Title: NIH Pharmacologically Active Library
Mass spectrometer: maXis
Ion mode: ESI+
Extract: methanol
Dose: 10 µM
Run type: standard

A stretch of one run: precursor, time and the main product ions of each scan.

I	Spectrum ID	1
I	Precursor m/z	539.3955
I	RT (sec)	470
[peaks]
537.307 = 100
537.393 = 42
539.391 = 6

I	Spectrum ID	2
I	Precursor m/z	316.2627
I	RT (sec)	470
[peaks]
87.976 = 17
108.049 = 13
112.153 = 17
123.079 = 15
126.013 = 18
133.106 = 16
149.927 = 14
154.013 = 17
155.059 = 16
156.024 = 15
157.095 = 16
170.071 = 17
171.098 = 15
193.099 = 15
197.084 = 23
202.119 = 13
217.025 = 21
224.149 = 14
230.155 = 27
245.176 = 17
246.180 = 15
260.055 = 30
262.051 = 18
270.183 = 14
274.067 = 15
286.214 = 17
300.231 = 100
301.090 = 14

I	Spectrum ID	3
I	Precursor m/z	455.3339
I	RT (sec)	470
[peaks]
131.082 = 25
158.804 = 22
164.996 = 24
174.023 = 32
179.995 = 24
188.068 = 24
190.014 = 36
202.079 = 25
205.189 = 22
212.025 = 29
224.057 = 25
242.999 = 25
266.047 = 24
315.957 = 22
357.008 = 28
357.039 = 23
370.999 = 24
373.022 = 24
376.022 = 28
385.960 = 26
386.222 = 27
393.279 = 28
405.006 = 22
414.053 = 26
429.747 = 29
435.115 = 23
452.317 = 22
455.327 = 100

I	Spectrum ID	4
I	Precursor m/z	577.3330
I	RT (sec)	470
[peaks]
115.093 = 33
136.087 = 32
147.125 = 35
162.109 = 46
222.959 = 33
240.961 = 57
242.958 = 30
289.099 = 42
297.251 = 43
316.262 = 32
347.167 = 33
402.067 = 31
406.971 = 36
409.151 = 50
456.734 = 29
457.249 = 30
478.425 = 30
532.599 = 29
536.345 = 41
537.309 = 100
538.320 = 31
539.307 = 32
574.399 = 35
574.445 = 45
574.520 = 30
575.403 = 56
575.442 = 62
575.531 = 31

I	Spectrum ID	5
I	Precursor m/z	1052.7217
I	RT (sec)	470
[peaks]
537.307 = 40
537.391 = 100
537.453 = 7
538.311 = 12
538.395 = 32
539.310 = 7
539.394 = 15

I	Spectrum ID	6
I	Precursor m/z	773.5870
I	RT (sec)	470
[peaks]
109.080 = 7
158.962 = 7
163.109 = 12
203.139 = 20
215.149 = 8
219.174 = 100
220.179 = 13
242.847 = 6
249.124 = 13
253.879 = 8
265.136 = 10
291.983 = 7
303.186 = 8
305.182 = 11
306.205 = 7
316.134 = 8
400.245 = 7
449.004 = 7
498.714 = 6
509.343 = 21
511.349 = 9
553.307 = 7
554.389 = 7
659.443 = 7
660.432 = 8
770.989 = 7
771.576 = 7
773.583 = 73

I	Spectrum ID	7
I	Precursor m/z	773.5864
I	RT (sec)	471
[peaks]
100.071 = 7
107.894 = 7
108.080 = 8
119.028 = 8
135.976 = 6
182.993 = 6
197.136 = 8
203.143 = 13
213.172 = 7
219.172 = 100
220.173 = 30
247.118 = 8
249.121 = 7
259.171 = 7
303.170 = 13
305.198 = 13
306.197 = 7
453.265 = 6
456.288 = 7
478.112 = 7
509.336 = 11
510.341 = 9
511.355 = 8
536.917 = 6
571.679 = 7
771.569 = 7
771.648 = 6
773.584 = 87

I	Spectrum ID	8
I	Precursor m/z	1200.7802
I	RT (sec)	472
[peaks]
220.177 = 32
256.023 = 30
301.179 = 43
401.042 = 27
416.031 = 32
490.450 = 36
495.927 = 34
519.058 = 45
537.395 = 32
538.392 = 39
540.418 = 47
629.464 = 28
676.348 = 45
686.417 = 37
687.137 = 37
714.115 = 45
730.264 = 32
732.427 = 29
815.707 = 39
867.806 = 34
889.441 = 33
898.439 = 29
899.585 = 28
921.601 = 28
922.546 = 32
1197.778 = 61
1198.846 = 43
1200.788 = 100

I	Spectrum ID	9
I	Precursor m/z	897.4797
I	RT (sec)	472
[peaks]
107.048 = 100
122.089 = 41
148.997 = 49
150.068 = 45
155.061 = 39
163.109 = 88
164.108 = 40
205.121 = 49
243.943 = 46
247.021 = 39
249.122 = 44
289.109 = 42
362.931 = 38
371.163 = 39
380.066 = 39
389.201 = 38
415.169 = 61
457.181 = 70
538.383 = 40
538.391 = 61
563.201 = 57
619.279 = 38
619.324 = 43
620.302 = 38
768.340 = 45
773.734 = 45
872.586 = 48
895.577 = 42

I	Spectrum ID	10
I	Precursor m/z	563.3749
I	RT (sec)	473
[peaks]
112.073 = 11
120.852 = 12
121.102 = 14
128.093 = 13
151.013 = 12
235.053 = 14
236.115 = 13
257.105 = 11
310.306 = 13
347.165 = 12
407.474 = 12
421.183 = 13
433.365 = 14
435.249 = 15
448.263 = 12
449.279 = 16
467.263 = 12
480.967 = 15
503.348 = 14
523.471 = 12
525.398 = 11
548.430 = 12
548.551 = 11
560.390 = 12
560.494 = 14
561.399 = 46
561.507 = 17
563.376 = 100

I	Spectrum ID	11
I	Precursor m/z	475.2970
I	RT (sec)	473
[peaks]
91.066 = 52
111.112 = 29
119.084 = 28
131.043 = 32
135.119 = 30
136.113 = 36
161.105 = 40
175.015 = 38
194.151 = 24
207.219 = 31
229.190 = 30
233.988 = 24
235.125 = 40
241.200 = 29
247.163 = 27
251.049 = 100
252.054 = 28
304.175 = 38
307.108 = 41
330.033 = 25
363.165 = 37
363.177 = 28
364.218 = 30
435.294 = 34
437.289 = 30
471.209 = 27
473.348 = 30
473.391 = 68

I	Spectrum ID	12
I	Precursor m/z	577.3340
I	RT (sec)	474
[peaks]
58.905 = 32
107.073 = 28
124.033 = 23
125.168 = 33
139.036 = 22
143.088 = 25
171.059 = 26
172.930 = 28
180.941 = 23
186.951 = 41
196.943 = 24
200.143 = 22
231.213 = 22
240.956 = 100
242.959 = 57
296.192 = 24
331.053 = 24
409.143 = 46
410.133 = 35
411.137 = 47
412.160 = 23
413.134 = 25
528.950 = 24
536.387 = 22
574.412 = 25
575.382 = 24
575.499 = 28
577.330 = 37

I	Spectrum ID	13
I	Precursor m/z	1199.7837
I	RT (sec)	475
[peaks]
206.117 = 12
219.181 = 16
259.173 = 12
383.232 = 17
392.061 = 15
401.218 = 13
505.194 = 13
537.392 = 100
538.396 = 49
538.694 = 14
539.347 = 14
539.400 = 31
547.340 = 14
552.339 = 13
685.434 = 52
686.429 = 18
687.438 = 22
755.824 = 13
773.419 = 12
788.465 = 21
844.523 = 13
900.613 = 13
921.603 = 18
983.375 = 12
1134.827 = 12
1197.775 = 18
1198.117 = 15
1199.777 = 63

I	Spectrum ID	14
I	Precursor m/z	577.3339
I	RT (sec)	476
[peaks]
76.072 = 20
107.083 = 24
109.094 = 22
122.098 = 20
139.085 = 27
140.983 = 20
168.935 = 52
170.934 = 24
186.942 = 56
196.089 = 37
216.085 = 21
222.948 = 30
224.944 = 48
240.958 = 100
241.961 = 67
242.863 = 22
242.957 = 53
339.307 = 20
409.144 = 70
410.151 = 43
411.258 = 26
475.969 = 24
519.202 = 23
535.238 = 22
535.294 = 24
536.419 = 26
575.264 = 20
575.364 = 26

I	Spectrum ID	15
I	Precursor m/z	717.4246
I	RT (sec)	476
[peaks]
151.114 = 6
160.988 = 6
173.093 = 6
185.112 = 6
203.091 = 6
221.153 = 6
228.287 = 8
279.139 = 8
293.683 = 7
304.241 = 8
315.261 = 7
340.015 = 9
374.057 = 6
418.255 = 6
441.211 = 20
443.222 = 7
449.941 = 7
467.319 = 7
497.275 = 100
498.277 = 27
499.285 = 11
537.408 = 7
540.414 = 7
713.446 = 8
714.461 = 7
714.964 = 7
715.464 = 6
717.418 = 13

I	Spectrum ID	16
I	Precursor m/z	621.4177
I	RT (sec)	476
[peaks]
46.917 = 13
177.907 = 16
184.931 = 14
222.947 = 31
229.150 = 14
240.958 = 100
241.881 = 15
241.974 = 23
242.957 = 85
243.217 = 14
251.134 = 13
275.118 = 23
291.105 = 16
311.300 = 19
314.166 = 13
409.145 = 44
410.129 = 14
410.162 = 15
411.142 = 35
412.164 = 14
482.290 = 21
577.336 = 47
578.337 = 30
579.334 = 61
580.334 = 21
619.386 = 17
619.421 = 16
621.422 = 86

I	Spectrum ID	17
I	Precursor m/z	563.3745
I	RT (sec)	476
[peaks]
96.085 = 23
109.098 = 31
167.068 = 19
173.134 = 29
175.144 = 23
179.067 = 25
232.125 = 29
234.182 = 22
242.900 = 23
263.143 = 20
276.121 = 23
340.184 = 22
342.206 = 23
390.246 = 21
395.295 = 21
416.129 = 20
422.201 = 22
423.232 = 19
431.073 = 21
502.170 = 23
508.470 = 21
519.416 = 22
521.328 = 20
521.381 = 38
559.326 = 20
561.257 = 21
561.391 = 54
563.369 = 100

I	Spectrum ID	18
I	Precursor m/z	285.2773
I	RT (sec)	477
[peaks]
103.072 = 76
115.969 = 72
150.090 = 45
168.073 = 66
171.101 = 95
172.115 = 67
182.183 = 97
183.101 = 76
184.117 = 50
185.122 = 84
186.116 = 74
189.153 = 86
190.165 = 98
196.128 = 76
198.138 = 83
199.136 = 47
212.130 = 72
212.149 = 52
212.911 = 41
219.012 = 29
224.144 = 64
225.107 = 69
226.145 = 60
232.866 = 48
240.175 = 100
269.098 = 41
270.131 = 79
272.186 = 53

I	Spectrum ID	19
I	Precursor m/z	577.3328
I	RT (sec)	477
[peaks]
67.043 = 20
137.125 = 17
138.951 = 19
156.072 = 20
168.937 = 39
171.064 = 17
211.105 = 19
221.105 = 23
228.124 = 20
240.958 = 100
241.965 = 32
242.957 = 38
243.220 = 18
254.149 = 21
295.302 = 17
302.162 = 19
306.157 = 19
317.187 = 18
352.294 = 25
381.333 = 16
409.145 = 44
411.070 = 25
417.251 = 21
436.292 = 17
518.560 = 19
535.379 = 17
537.238 = 26
539.409 = 18

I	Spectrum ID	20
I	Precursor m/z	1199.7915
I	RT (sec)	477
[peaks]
219.168 = 8
244.130 = 5
302.875 = 5
413.774 = 4
416.166 = 4
536.507 = 4
537.393 = 100
538.394 = 42
539.389 = 10
540.406 = 4
685.432 = 36
685.537 = 5
686.442 = 17
843.408 = 5
1197.781 = 11
1199.775 = 46

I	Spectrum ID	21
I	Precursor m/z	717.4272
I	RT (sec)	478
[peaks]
103.054 = 9
137.090 = 11
142.120 = 9
151.109 = 11
175.133 = 8
175.152 = 8
193.153 = 10
212.873 = 11
219.870 = 8
243.270 = 11
297.186 = 9
298.127 = 9
300.900 = 9
311.182 = 10
378.959 = 9
441.213 = 21
442.215 = 15
446.987 = 9
466.210 = 9
484.387 = 8
497.278 = 100
498.287 = 21
507.048 = 10
537.217 = 9
549.433 = 8
714.455 = 10
714.947 = 9
714.984 = 10

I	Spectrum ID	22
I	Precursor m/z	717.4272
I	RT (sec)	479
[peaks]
162.094 = 12
175.139 = 11
175.961 = 12
178.138 = 15
202.094 = 17
228.151 = 11
239.177 = 12
334.879 = 13
338.882 = 13
346.250 = 14
364.871 = 11
420.016 = 13
439.219 = 12
497.281 = 100
498.283 = 22
530.384 = 16
535.346 = 15
537.403 = 12
542.355 = 11
547.340 = 15
649.456 = 20
661.344 = 17
685.917 = 12
713.971 = 13
714.398 = 15
714.471 = 12
715.537 = 15
715.926 = 12

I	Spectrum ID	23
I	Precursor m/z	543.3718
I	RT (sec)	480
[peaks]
97.010 = 46
103.122 = 43
107.085 = 42
111.114 = 45
122.989 = 41
149.131 = 49
193.093 = 45
196.923 = 69
202.969 = 41
210.143 = 45
219.041 = 51
220.991 = 74
222.996 = 46
223.997 = 50
232.000 = 46
232.984 = 42
236.962 = 57
260.037 = 52
275.063 = 55
276.068 = 42
329.099 = 70
333.095 = 46
403.143 = 42
499.413 = 41
539.336 = 45
540.400 = 84
540.539 = 41
541.415 = 100

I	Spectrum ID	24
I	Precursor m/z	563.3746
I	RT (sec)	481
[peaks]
163.071 = 18
172.117 = 21
175.144 = 19
176.149 = 18
197.080 = 21
242.166 = 21
246.190 = 18
266.856 = 20
272.150 = 30
282.271 = 23
298.113 = 22
310.305 = 22
315.749 = 26
369.199 = 21
380.121 = 20
395.355 = 21
448.279 = 18
461.289 = 19
475.244 = 19
481.272 = 18
502.250 = 29
521.433 = 22
525.401 = 20
525.513 = 23
537.314 = 19
560.856 = 19
561.387 = 18
563.376 = 100

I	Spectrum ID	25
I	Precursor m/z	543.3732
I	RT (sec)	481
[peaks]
148.954 = 32
155.069 = 41
159.128 = 36
162.933 = 75
173.137 = 39
195.076 = 33
216.987 = 100
219.004 = 34
220.003 = 33
220.978 = 38
222.999 = 38
233.014 = 37
242.101 = 35
260.249 = 33
261.052 = 35
329.105 = 62
335.118 = 32
361.184 = 33
388.400 = 32
403.119 = 33
424.183 = 35
431.275 = 32
437.127 = 35
538.394 = 32
540.398 = 72
541.384 = 46
541.442 = 67
543.380 = 49

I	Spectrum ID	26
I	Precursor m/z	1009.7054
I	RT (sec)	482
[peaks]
495.298 = 36
496.300 = 13
497.310 = 5
537.394 = 100
538.396 = 30
539.397 = 7

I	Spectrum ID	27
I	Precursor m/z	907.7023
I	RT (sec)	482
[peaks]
393.295 = 16
537.393 = 100
538.395 = 34
539.393 = 12

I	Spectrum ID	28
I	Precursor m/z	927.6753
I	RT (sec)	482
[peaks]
413.265 = 10
537.392 = 100
538.395 = 35
539.394 = 10

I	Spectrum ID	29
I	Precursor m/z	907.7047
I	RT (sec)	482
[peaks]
393.294 = 14
537.393 = 100
538.395 = 35
539.393 = 9

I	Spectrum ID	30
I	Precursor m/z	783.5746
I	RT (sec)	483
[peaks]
301.137 = 10
393.296 = 100
394.298 = 32
413.263 = 67
414.266 = 14

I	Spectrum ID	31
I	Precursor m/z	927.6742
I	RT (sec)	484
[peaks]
413.263 = 8
537.393 = 100
538.397 = 36
539.393 = 14

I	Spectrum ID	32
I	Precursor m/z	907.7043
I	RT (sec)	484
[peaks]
393.297 = 11
537.392 = 100
538.396 = 44
539.392 = 12

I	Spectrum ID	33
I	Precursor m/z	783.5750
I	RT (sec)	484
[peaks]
78.097 = 15
108.030 = 16
115.076 = 15
122.095 = 34
123.086 = 15
180.230 = 14
186.042 = 14
189.013 = 18
248.133 = 15
267.149 = 15
282.196 = 14
383.146 = 18
393.297 = 100
393.394 = 15
409.082 = 14
413.261 = 56
415.293 = 18
417.246 = 15
442.809 = 15
471.407 = 18
517.992 = 15
526.343 = 14
633.916 = 15
660.427 = 15
683.942 = 16
780.523 = 20
781.009 = 19
781.198 = 15

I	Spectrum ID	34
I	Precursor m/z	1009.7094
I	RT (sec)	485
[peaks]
143.018 = 17
163.112 = 10
178.896 = 11
187.089 = 9
221.155 = 10
234.176 = 8
330.217 = 8
438.130 = 8
439.198 = 9
447.117 = 10
479.348 = 9
482.504 = 9
491.398 = 11
493.395 = 18
495.298 = 21
495.355 = 9
496.300 = 20
496.468 = 9
497.295 = 8
499.424 = 14
527.417 = 9
537.393 = 100
538.397 = 40
539.394 = 14
579.333 = 9
581.399 = 10
603.343 = 9
921.530 = 9

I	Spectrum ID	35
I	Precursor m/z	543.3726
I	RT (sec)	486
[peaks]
106.066 = 18
109.103 = 18
116.935 = 26
134.105 = 18
145.097 = 24
147.952 = 20
162.933 = 37
166.930 = 22
178.963 = 25
180.946 = 20
187.141 = 19
189.164 = 19
194.922 = 20
197.013 = 22
197.183 = 18
204.981 = 18
218.991 = 21
220.994 = 37
233.017 = 27
242.172 = 18
254.974 = 21
262.269 = 20
361.177 = 22
410.246 = 21
423.346 = 18
525.444 = 23
540.393 = 100
541.397 = 51

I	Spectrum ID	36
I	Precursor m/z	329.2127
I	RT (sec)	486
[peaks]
91.057 = 39
108.922 = 34
134.935 = 60
158.979 = 40
162.935 = 66
172.927 = 33
178.928 = 37
180.945 = 81
181.054 = 47
182.057 = 34
190.030 = 41
202.991 = 37
218.994 = 36
222.120 = 33
226.998 = 35
230.161 = 47
230.994 = 39
231.158 = 39
234.993 = 33
238.303 = 33
238.964 = 34
240.255 = 38
240.277 = 42
301.089 = 33
314.248 = 100
315.254 = 40
327.096 = 33
327.247 = 33

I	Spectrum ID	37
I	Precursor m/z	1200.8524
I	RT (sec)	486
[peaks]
354.190 = 4
537.392 = 100
538.399 = 38
539.401 = 8
540.398 = 6
685.426 = 19
686.435 = 8
687.441 = 6
691.430 = 5

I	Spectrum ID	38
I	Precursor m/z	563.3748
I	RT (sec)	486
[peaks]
97.108 = 21
108.081 = 16
132.054 = 22
147.110 = 17
177.167 = 21
203.102 = 18
272.304 = 16
282.280 = 17
296.097 = 20
306.150 = 19
310.262 = 17
310.318 = 26
316.134 = 16
318.187 = 22
324.093 = 19
324.158 = 20
335.770 = 16
351.107 = 19
365.209 = 19
457.041 = 20
476.403 = 17
479.074 = 17
524.290 = 19
560.389 = 17
560.475 = 19
561.363 = 37
561.399 = 19
563.377 = 100

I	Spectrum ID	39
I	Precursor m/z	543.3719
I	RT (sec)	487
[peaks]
107.083 = 31
130.922 = 31
134.940 = 36
150.942 = 39
159.939 = 39
160.913 = 35
162.938 = 57
169.153 = 34
175.148 = 31
180.945 = 46
189.186 = 29
191.184 = 29
204.961 = 59
208.977 = 33
219.969 = 31
236.956 = 79
236.999 = 35
242.990 = 30
278.152 = 30
330.351 = 37
333.130 = 30
405.142 = 30
540.388 = 100
540.793 = 31
540.867 = 30
541.393 = 65
541.452 = 33
543.379 = 65

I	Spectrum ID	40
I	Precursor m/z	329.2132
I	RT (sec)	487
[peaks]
91.896 = 81
103.054 = 68
103.092 = 68
130.065 = 82
148.107 = 65
154.950 = 85
162.941 = 60
164.924 = 100
173.082 = 71
173.997 = 71
186.118 = 69
190.969 = 71
208.976 = 61
212.884 = 89
212.965 = 68
214.123 = 61
216.138 = 75
217.154 = 71
220.999 = 64
238.967 = 65
240.270 = 61
258.124 = 71
259.033 = 61
259.196 = 64
272.941 = 75
287.065 = 67
314.242 = 72
315.249 = 85

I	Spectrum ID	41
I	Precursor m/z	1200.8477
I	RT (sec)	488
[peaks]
202.821 = 4
352.903 = 4
369.204 = 5
512.972 = 4
537.389 = 100
537.978 = 5
538.399 = 33
539.393 = 14
539.438 = 5
540.377 = 6
685.430 = 16
686.435 = 9
686.735 = 4
687.439 = 4
704.447 = 4

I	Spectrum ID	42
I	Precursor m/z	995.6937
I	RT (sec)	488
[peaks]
481.282 = 6
537.394 = 100
538.397 = 31
539.395 = 10

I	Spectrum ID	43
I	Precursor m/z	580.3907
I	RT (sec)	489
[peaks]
122.096 = 100
123.093 = 12
124.086 = 21
168.935 = 10
170.928 = 10
186.950 = 12
217.046 = 7
222.953 = 10
224.164 = 8
235.049 = 9
240.959 = 26
241.962 = 7
242.957 = 21
243.978 = 7
259.054 = 13
315.112 = 7
360.742 = 7
409.149 = 21
410.159 = 11
411.152 = 15
459.303 = 9
459.350 = 8
465.222 = 22
466.225 = 13
467.222 = 9
522.293 = 11
577.340 = 12
578.348 = 10

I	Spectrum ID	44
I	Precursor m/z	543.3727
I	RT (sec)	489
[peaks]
69.945 = 46
93.070 = 51
115.949 = 46
134.933 = 45
137.141 = 54
159.087 = 45
162.930 = 72
181.048 = 45
182.947 = 48
191.000 = 51
216.984 = 44
220.200 = 45
223.920 = 51
233.006 = 47
237.990 = 46
261.065 = 60
275.057 = 45
277.167 = 45
305.207 = 45
312.313 = 45
330.130 = 49
331.120 = 84
403.156 = 59
405.154 = 46
419.379 = 49
463.420 = 45
540.386 = 100
541.403 = 83

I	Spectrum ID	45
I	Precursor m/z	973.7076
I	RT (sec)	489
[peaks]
97.873 = 21
117.096 = 20
128.948 = 19
143.015 = 100
186.116 = 18
187.144 = 20
291.117 = 43
313.250 = 22
314.240 = 20
329.211 = 33
330.268 = 25
338.962 = 20
347.175 = 66
348.174 = 33
349.173 = 38
350.190 = 19
400.265 = 21
403.244 = 43
404.246 = 19
459.304 = 24
459.393 = 21
461.311 = 22
481.294 = 19
512.291 = 22
513.434 = 19
516.418 = 24
535.415 = 20
537.394 = 62

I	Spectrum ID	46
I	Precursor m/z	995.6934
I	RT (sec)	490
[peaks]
481.280 = 6
537.393 = 100
538.395 = 36
539.397 = 15

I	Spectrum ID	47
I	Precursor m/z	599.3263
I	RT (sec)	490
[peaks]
108.078 = 2
120.083 = 3
123.094 = 2
145.094 = 3
163.150 = 3
172.115 = 3
206.194 = 2
219.180 = 3
223.155 = 4
249.084 = 2
255.232 = 2
329.328 = 3
334.113 = 2
342.755 = 3
352.713 = 2
398.674 = 3
475.361 = 3
506.954 = 3
557.468 = 2
559.702 = 2
572.331 = 2
596.381 = 3
596.460 = 3
597.253 = 3
597.287 = 2
597.387 = 3
597.500 = 3
599.322 = 100

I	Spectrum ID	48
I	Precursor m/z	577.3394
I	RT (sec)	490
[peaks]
117.008 = 11
122.094 = 22
143.014 = 17
168.937 = 18
170.932 = 16
183.022 = 13
186.949 = 12
196.943 = 12
222.943 = 23
224.952 = 13
240.958 = 100
241.958 = 11
242.956 = 34
259.050 = 32
276.048 = 12
277.061 = 13
315.112 = 17
353.091 = 30
354.086 = 13
409.147 = 52
410.155 = 20
411.139 = 21
465.217 = 52
466.224 = 20
522.276 = 20
533.602 = 14
575.346 = 18
575.404 = 27

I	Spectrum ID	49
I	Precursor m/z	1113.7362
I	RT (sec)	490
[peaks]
537.391 = 12
599.324 = 100
600.324 = 47
601.329 = 10

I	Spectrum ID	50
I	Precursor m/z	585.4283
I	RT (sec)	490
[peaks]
100.071 = 23
109.086 = 26
123.117 = 18
124.084 = 34
130.159 = 17
133.108 = 17
162.032 = 23
162.119 = 19
163.109 = 18
173.086 = 18
175.097 = 17
203.138 = 44
210.790 = 25
219.170 = 73
220.079 = 18
249.124 = 52
260.053 = 24
267.135 = 21
305.187 = 69
319.769 = 21
323.205 = 29
343.164 = 23
380.265 = 20
399.226 = 25
440.273 = 21
531.383 = 20
583.395 = 29
585.428 = 100

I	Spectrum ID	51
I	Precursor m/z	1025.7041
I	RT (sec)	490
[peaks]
76.051 = 6
129.988 = 6
223.238 = 7
283.141 = 6
298.158 = 7
361.219 = 6
383.778 = 7
408.796 = 6
440.421 = 6
506.770 = 6
507.292 = 11
508.384 = 7
511.288 = 19
511.370 = 9
511.423 = 8
512.302 = 10
513.301 = 8
513.416 = 6
515.428 = 7
537.391 = 100
538.393 = 59
539.403 = 12
540.391 = 10
544.856 = 7
614.853 = 8
621.405 = 6
797.432 = 6
811.427 = 6
